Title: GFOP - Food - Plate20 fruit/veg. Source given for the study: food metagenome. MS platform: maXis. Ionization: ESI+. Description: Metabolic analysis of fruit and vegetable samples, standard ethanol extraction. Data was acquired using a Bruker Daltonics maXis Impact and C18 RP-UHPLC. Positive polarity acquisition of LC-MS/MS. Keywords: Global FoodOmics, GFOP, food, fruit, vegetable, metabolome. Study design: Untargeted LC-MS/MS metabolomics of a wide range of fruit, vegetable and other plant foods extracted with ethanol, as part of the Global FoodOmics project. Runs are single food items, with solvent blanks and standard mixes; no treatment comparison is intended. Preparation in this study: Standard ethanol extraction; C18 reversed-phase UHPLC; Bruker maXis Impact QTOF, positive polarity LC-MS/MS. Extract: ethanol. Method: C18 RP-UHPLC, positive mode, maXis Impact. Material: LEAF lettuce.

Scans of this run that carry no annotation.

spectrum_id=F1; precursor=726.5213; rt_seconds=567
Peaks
81.071 (5),
109.102 (5),
135.119 (6),
148.995 (6),
183.039 (11),
263.238 (10),
337.275 (18),
597.496 (8),
598.490 (5),
599.504 (100),
600.506 (41),
601.511 (15),
723.479 (9)

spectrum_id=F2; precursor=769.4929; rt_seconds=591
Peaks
176.991 (7),
195.003 (100),
196.005 (6),
575.505 (16),
576.506 (13),
597.490 (7),
629.549 (49),
630.552 (21),
767.490 (5),
769.492 (44)

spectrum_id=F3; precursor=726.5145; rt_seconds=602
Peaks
95.084 (4),
109.100 (5),
121.101 (5),
148.998 (13),
161.135 (6),
183.040 (8),
261.220 (4),
263.234 (7),
337.273 (5),
597.484 (15),
598.481 (5),
599.503 (100),
600.506 (30),
601.509 (14),
602.509 (6),
603.534 (4),
723.490 (15)

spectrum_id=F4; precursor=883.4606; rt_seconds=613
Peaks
270.987 (1),
305.984 (2),
323.197 (2),
335.259 (2),
605.235 (11),
606.238 (3),
613.484 (2),
721.480 (2),
883.462 (100)

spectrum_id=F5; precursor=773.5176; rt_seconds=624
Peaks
148.997 (3),
184.074 (10),
195.002 (21),
196.009 (2),
197.009 (1),
284.811 (2),
495.290 (8),
496.294 (2),
519.290 (11),
520.292 (3),
576.507 (3),
598.491 (2),
629.550 (4),
630.545 (2),
769.492 (2),
770.498 (6),
771.505 (4),
773.517 (100)

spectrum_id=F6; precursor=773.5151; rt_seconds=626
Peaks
148.995 (8),
184.075 (35),
195.002 (68),
196.005 (6),
284.815 (7),
495.292 (18),
519.284 (15),
576.513 (10),
598.487 (5),
599.503 (4),
629.548 (7),
630.555 (6),
647.497 (3),
769.508 (7),
770.499 (19),
771.493 (11),
773.517 (100)

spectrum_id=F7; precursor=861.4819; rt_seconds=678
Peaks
583.245 (4),
605.240 (4),
606.252 (2),
743.461 (2),
804.568 (3),
857.602 (3),
858.623 (3),
861.476 (100)

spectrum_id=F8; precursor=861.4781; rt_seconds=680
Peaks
583.258 (5),
584.273 (2),
605.235 (6),
606.236 (3),
857.594 (2),
858.615 (2),
861.475 (100)

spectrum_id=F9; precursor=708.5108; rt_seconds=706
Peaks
439.203 (8),
495.267 (59),
496.268 (21),
551.329 (91),
552.332 (30),
553.340 (7),
607.391 (100),
608.393 (40),
609.399 (9),
663.453 (99),
664.457 (52),
665.460 (7)

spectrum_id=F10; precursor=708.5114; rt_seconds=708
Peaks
439.202 (12),
495.266 (74),
496.269 (19),
497.275 (5),
551.329 (100),
552.332 (33),
553.331 (8),
607.390 (93),
608.394 (44),
609.396 (8),
663.454 (83),
664.456 (36),
665.461 (9)

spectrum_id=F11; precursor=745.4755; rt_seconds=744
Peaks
148.996 (5),
170.978 (4),
195.001 (8),
301.212 (10),
302.211 (2),
325.210 (5),
443.251 (4),
465.233 (3),
467.253 (7),
468.255 (2),
489.233 (10),
490.230 (1),
571.479 (2),
601.513 (1),
621.483 (1),
623.501 (3),
743.477 (4),
745.476 (100)

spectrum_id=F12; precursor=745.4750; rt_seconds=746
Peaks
148.997 (6),
170.980 (3),
195.002 (4),
301.211 (5),
302.218 (2),
325.211 (4),
443.255 (4),
465.237 (5),
466.237 (2),
467.255 (8),
489.232 (8),
490.244 (2),
575.515 (1),
601.521 (2),
621.482 (2),
623.504 (3),
743.468 (6),
745.474 (100)

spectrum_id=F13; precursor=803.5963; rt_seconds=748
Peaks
187.035 (45),
205.047 (6),
216.921 (8),
226.952 (17),
639.546 (68),
640.555 (26),
641.565 (5),
745.478 (49),
746.478 (25),
747.489 (7),
785.588 (6),
803.596 (100)

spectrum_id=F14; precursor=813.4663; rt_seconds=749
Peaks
226.956 (7),
467.247 (4),
745.388 (7),
745.477 (100),
746.478 (53),
747.482 (15),
810.608 (4)

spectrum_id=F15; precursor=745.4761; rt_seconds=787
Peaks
148.997 (7),
170.979 (7),
195.003 (83),
301.210 (11),
325.213 (4),
465.226 (6),
467.256 (9),
489.237 (9),
490.238 (4),
549.488 (7),
571.468 (9),
572.482 (4),
623.503 (4),
743.476 (20),
745.476 (100)

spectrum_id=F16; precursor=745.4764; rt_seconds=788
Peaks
148.996 (4),
195.003 (96),
200.951 (7),
216.922 (5),
301.209 (5),
325.209 (4),
465.237 (6),
467.247 (4),
489.238 (8),
549.486 (11),
550.492 (6),
571.470 (14),
572.471 (7),
623.497 (5),
743.484 (36),
745.476 (100)

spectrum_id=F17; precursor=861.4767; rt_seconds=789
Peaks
158.963 (11),
216.923 (5),
226.953 (35),
283.017 (61),
284.023 (5),
320.852 (5),
420.883 (5),
456.839 (6),
577.517 (13),
578.521 (5),
583.251 (5),
599.496 (5),
605.234 (6),
791.480 (18),
792.486 (10),
858.612 (5),
859.538 (15),
861.479 (100)
